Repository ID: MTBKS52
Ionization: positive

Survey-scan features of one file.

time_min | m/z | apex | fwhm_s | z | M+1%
17.49 | 693.695 | 4.3e1 | 7 | - | -
17.49 | 615.553 | 4.0e1 | 4 | - | -
17.49 | 809.864 | 3.0e1 | 8 | - | -
17.50 | 567.569 | 6.7e1 | 26 | - | -
17.50 | 685.438 | 5.9e1 | 7 | 1 | 53
17.50 | 684.637 | 4.8e1 | 10 | 1 | 70
17.50 | 528.537 | 3.9e1 | 5 | - | -
17.50 | 732.732 | 3.7e1 | 7 | - | -
17.50 | 521.488 | 3.2e1 | 16 | - | -
17.50 | 545.472 | 3.2e1 | 3 | - | -
17.50 | 575.419 | 2.0e1 | 3 | - | -
17.50 | 102.088 | 1.9e1 | 3 | - | -
17.50 | 508.487 | 6.8e1 | 23 | 1 | 47
17.50 | 770.850 | 6.4e1 | 6 | - | -
17.50 | 647.631 | 5.3e1 | 6 | - | -
17.50 | 665.671 | 5.3e1 | 22 | - | -
17.50 | 537.511 | 5.2e1 | 7 | - | -
17.50 | 561.519 | 5.2e1 | 9 | - | -
17.50 | 605.892 | 3.8e1 | 4 | - | -
17.50 | 513.526 | 2.0e1 | 4 | - | -
17.51 | 680.695 | 6.1e1 | 4 | - | -
17.51 | 589.549 | 5.8e1 | 4 | - | -
17.51 | 498.503 | 4.5e1 | 10 | - | -
17.51 | 511.497 | 3.9e1 | 7 | - | -
17.51 | 584.614 | 3.6e1 | 4 | - | -
17.51 | 671.629 | 3.1e1 | 5 | - | -
17.51 | 493.458 | 2.0e1 | 5 | - | -
17.52 | 520.484 | 6.6e1 | 11 | - | -
17.52 | 546.497 | 6.5e1 | 23 | - | -
17.52 | 663.659 | 6.2e1 | 10 | - | -
17.52 | 539.535 | 5.2e1 | 12 | - | -
17.52 | 707.699 | 2.7e1 | 5 | - | -
17.52 | 341.261 | 1.9e1 | 4 | - | -
17.52 | 440.424 | 1.6e1 | 6 | - | -
17.52 | 1081.791 | 1.1e1 | 4 | - | -
17.53 | 631.591 | 6.1e1 | 8 | - | -
17.53 | 591.568 | 5.9e1 | 6 | - | -
17.53 | 494.471 | 4.7e1 | 13 | - | -
17.53 | 535.505 | 3.7e1 | 7 | - | -
17.53 | 541.556 | 3.5e1 | 4 | - | -
17.53 | 556.479 | 2.8e1 | 3 | - | -
17.53 | 454.438 | 1.6e1 | 3 | - | -
17.54 | 692.697 | 6.4e1 | 3 | - | -
17.54 | 659.630 | 4.5e1 | 8 | - | -
17.54 | 525.518 | 4.4e1 | 14 | - | -
17.54 | 698.653 | 3.8e1 | 4 | - | -
17.54 | 571.497 | 3.4e1 | 5 | - | -
17.54 | 671.611 | 3.4e1 | 8 | - | -
17.54 | 705.698 | 3.3e1 | 5 | - | -
17.54 | 480.461 | 3.0e1 | 5 | - | -
17.55 | 609.605 | 6.3e1 | 9 | - | -
17.55 | 661.648 | 5.5e1 | 3 | - | -
17.55 | 561.510 | 5.0e1 | 15 | - | -
17.55 | 706.720 | 4.4e1 | 8 | - | -
17.55 | 708.722 | 3.6e1 | 5 | - | -
17.55 | 696.635 | 3.5e1 | 3 | - | -
17.55 | 326.878 | 2.9e1 | 4 | - | -
17.55 | 519.470 | 2.6e1 | 7 | - | -
17.55 | 490.430 | 2.3e1 | 8 | - | -
17.56 | 652.672 | 6.3e1 | 4 | - | -
17.56 | 651.656 | 6.0e1 | 16 | - | -
17.56 | 496.488 | 5.6e1 | 9 | - | -
17.56 | 584.518 | 4.5e1 | 4 | - | -
17.56 | 612.638 | 4.3e1 | 5 | - | -
17.56 | 545.482 | 3.8e1 | 5 | - | -
17.56 | 514.530 | 3.4e1 | 6 | - | -
17.56 | 559.498 | 2.9e1 | 5 | - | -
17.56 | 469.385 | 2.5e1 | 4 | - | -
17.56 | 763.518 | 1.9e1 | 6 | - | -
17.56 | 595.593 | 6.7e1 | 9 | - | -
17.56 | 406.326 | 3.9e1 | 6 | - | -
17.56 | 523.500 | 3.7e1 | 6 | - | -
17.56 | 129.986 | 3.6e1 | 4 | - | -
17.56 | 585.499 | 2.7e1 | 4 | - | -
17.57 | 628.569 | 5.6e1 | 6 | - | -
17.57 | 617.581 | 5.1e1 | 6 | - | -
17.57 | 615.562 | 4.4e1 | 10 | - | -
17.57 | 877.850 | 2.8e1 | 5 | - | -
17.57 | 436.374 | 1.4e1 | 4 | - | -
17.58 | 689.674 | 4.0e1 | 5 | - | -
17.58 | 556.581 | 4.0e1 | 4 | - | -
17.58 | 492.451 | 3.3e1 | 4 | - | -
17.58 | 227.952 | 2.2e1 | 9 | - | -
17.58 | 464.424 | 2.1e1 | 4 | - | -
17.58 | 707.739 | 1.9e1 | 4 | - | -
17.59 | 619.586 | 6.0e1 | 7 | - | -
17.59 | 587.530 | 3.9e1 | 7 | - | -
17.59 | 686.450 | 2.6e1 | 3 | - | -
17.59 | 742.715 | 2.3e1 | 5 | - | -
17.59 | 466.430 | 2.3e1 | 3 | - | -
17.59 | 462.853 | 2.1e1 | 7 | - | -
17.59 | 796.742 | 1.4e1 | 5 | - | -
17.60 | 802.786 | 5.4e1 | 18 | - | -
17.60 | 103.957 | 5.3e1 | 7 | - | -
17.60 | 718.722 | 3.5e1 | 3 | - | -
17.60 | 186.148 | 3.0e1 | 7 | - | -
17.60 | 530.840 | 2.6e1 | 13 | - | -
17.60 | 527.538 | 2.4e1 | 5 | - | -
17.60 | 447.902 | 2.2e1 | 4 | - | -
17.60 | 313.232 | 2.0e1 | 8 | - | -
17.60 | 499.506 | 1.5e1 | 3 | - | -
17.60 | 909.780 | 1.3e1 | 3 | - | -
17.61 | 706.702 | 4.4e1 | 6 | - | -
17.61 | 498.490 | 3.8e1 | 7 | - | -
17.61 | 102.128 | 3.7e1 | 5 | - | -
17.61 | 663.448 | 1.6e1 | 4 | - | -
17.61 | 503.426 | 1.6e1 | 5 | - | -
17.61 | 781.194 | 3.0e1 | 3 | - | -
17.61 | 105.955 | 2.2e1 | 4 | - | -
17.61 | 420.895 | 1.6e1 | 5 | - | -
17.62 | 704.694 | 3.9e1 | 6 | - | -
17.62 | 326.883 | 2.4e1 | 6 | - | -
17.62 | 294.944 | 2.3e1 | 6 | - | -
17.62 | 529.434 | 2.0e1 | 6 | - | -
17.62 | 313.238 | 1.7e1 | 5 | - | -
17.62 | 555.457 | 1.7e1 | 5 | - | -
17.63 | 560.510 | 5.9e1 | 5 | - | -
17.63 | 938.774 | 4.7e1 | 9 | - | -
17.63 | 546.489 | 4.2e1 | 3 | - | -
17.63 | 530.444 | 2.4e1 | 6 | - | -
17.63 | 487.378 | 2.1e1 | 3 | - | -
17.63 | 731.753 | 1.7e1 | 4 | - | -
17.64 | 692.699 | 5.6e1 | 2 | - | -
17.64 | 614.570 | 4.7e1 | 6 | - | -
17.64 | 496.474 | 4.2e1 | 3 | - | -
17.64 | 870.774 | 3.9e1 | 14 | - | -
17.64 | 730.717 | 3.6e1 | 6 | - | -
17.64 | 666.825 | 3.5e1 | 3 | - | -
17.64 | 507.468 | 2.4e1 | 5 | - | -
17.64 | 294.938 | 2.1e1 | 8 | - | -
17.64 | 808.826 | 1.8e1 | 4 | - | -
17.64 | 896.806 | 1.6e1 | 6 | - | -
17.65 | 940.816 | 2.2e1 | 8 | - | -
17.66 | 607.603 | 6.2e1 | 9 | - | -
17.66 | 741.860 | 4.8e1 | 2 | - | -
17.66 | 802.780 | 4.7e1 | 4 | - | -
17.66 | 656.606 | 4.5e1 | 2 | - | -
17.66 | 677.665 | 3.6e1 | 4 | - | -
17.66 | 670.617 | 3.6e1 | 3 | - | -
17.66 | 771.839 | 3.4e1 | 3 | - | -
17.66 | 1013.803 | 2.9e1 | 3 | - | -
17.66 | 1285.743 | 2.4e1 | 5 | - | -
17.66 | 313.238 | 1.7e1 | 5 | - | -
17.67 | 605.899 | 4.7e1 | 9 | - | -
17.67 | 534.491 | 4.5e1 | 3 | - | -
17.67 | 654.593 | 3.2e1 | 5 | - | -
17.67 | 839.856 | 3.0e1 | 5 | - | -
17.67 | 1217.772 | 2.8e1 | 8 | - | -
17.67 | 1654.667 | 2.0e1 | 8 | - | -
17.67 | 855.834 | 1.8e1 | 4 | - | -
17.67 | 964.783 | 1.7e1 | 4 | - | -
17.67 | 1279.706 | 1.6e1 | 5 | - | -
17.67 | 635.896 | 3.0e1 | 4 | - | -
17.67 | 527.522 | 3.0e1 | 4 | - | -
17.67 | 482.472 | 2.9e1 | 6 | - | -
17.67 | 1236.713 | 2.0e1 | 4 | - | -
17.67 | 855.820 | 1.6e1 | 4 | - | -
17.68 | 1246.766 | 5.4e1 | 9 | - | -
17.68 | 809.858 | 5.0e1 | 7 | - | -
17.68 | 741.869 | 4.8e1 | 8 | - | -
17.68 | 647.619 | 4.7e1 | 4 | - | -
17.68 | 1314.751 | 4.7e1 | 9 | - | -
17.68 | 546.501 | 4.5e1 | 4 | - | -
17.68 | 1382.736 | 4.0e1 | 5 | - | -
17.68 | 559.495 | 3.5e1 | 4 | - | -
17.68 | 945.840 | 3.3e1 | 7 | - | -
17.69 | 469.924 | 6.0e1 | 15 | - | -
17.69 | 510.507 | 4.8e1 | 4 | - | -
17.69 | 877.844 | 4.7e1 | 12 | - | -
17.69 | 544.476 | 2.9e1 | 9 | - | -
17.69 | 1450.732 | 2.9e1 | 3 | - | -
17.69 | 129.986 | 2.7e1 | 4 | - | -
17.69 | 497.483 | 2.6e1 | 5 | - | -
17.69 | 490.438 | 2.3e1 | 6 | - | -
17.69 | 1045.767 | 2.0e1 | 8 | - | -
17.69 | 447.911 | 1.7e1 | 4 | - | -
17.69 | 977.749 | 1.5e1 | 4 | - | -
17.70 | 623.629 | 6.2e1 | 5 | - | -
17.70 | 663.654 | 5.4e1 | 7 | - | -
17.70 | 645.604 | 4.5e1 | 9 | - | -
17.70 | 684.633 | 3.8e1 | 4 | - | -
17.70 | 732.751 | 2.6e1 | 4 | - | -
17.70 | 748.772 | 2.1e1 | 4 | - | -
17.70 | 718.838 | 1.9e1 | 4 | - | -
17.70 | 486.492 | 1.7e1 | 3 | - | -
17.71 | 637.633 | 6.0e1 | 7 | - | -
17.71 | 686.641 | 5.8e1 | 5 | - | -
17.71 | 532.476 | 4.8e1 | 3 | - | -
17.71 | 583.593 | 4.6e1 | 6 | - | -
17.71 | 809.845 | 4.6e1 | 5 | - | -
17.71 | 612.634 | 4.5e1 | 4 | - | -
17.71 | 639.664 | 3.6e1 | 3 | - | -
17.71 | 945.826 | 3.5e1 | 7 | - | -
17.71 | 1149.818 | 2.9e1 | 6 | - | -
17.71 | 710.677 | 2.6e1 | 5 | - | -
17.72 | 678.678 | 6.5e1 | 12 | - | -
17.72 | 688.663 | 6.4e1 | 6 | - | -
17.72 | 537.915 | 4.5e1 | 8 | - | -
17.72 | 518.462 | 4.4e1 | 8 | - | -
17.72 | 716.698 | 3.8e1 | 9 | - | -
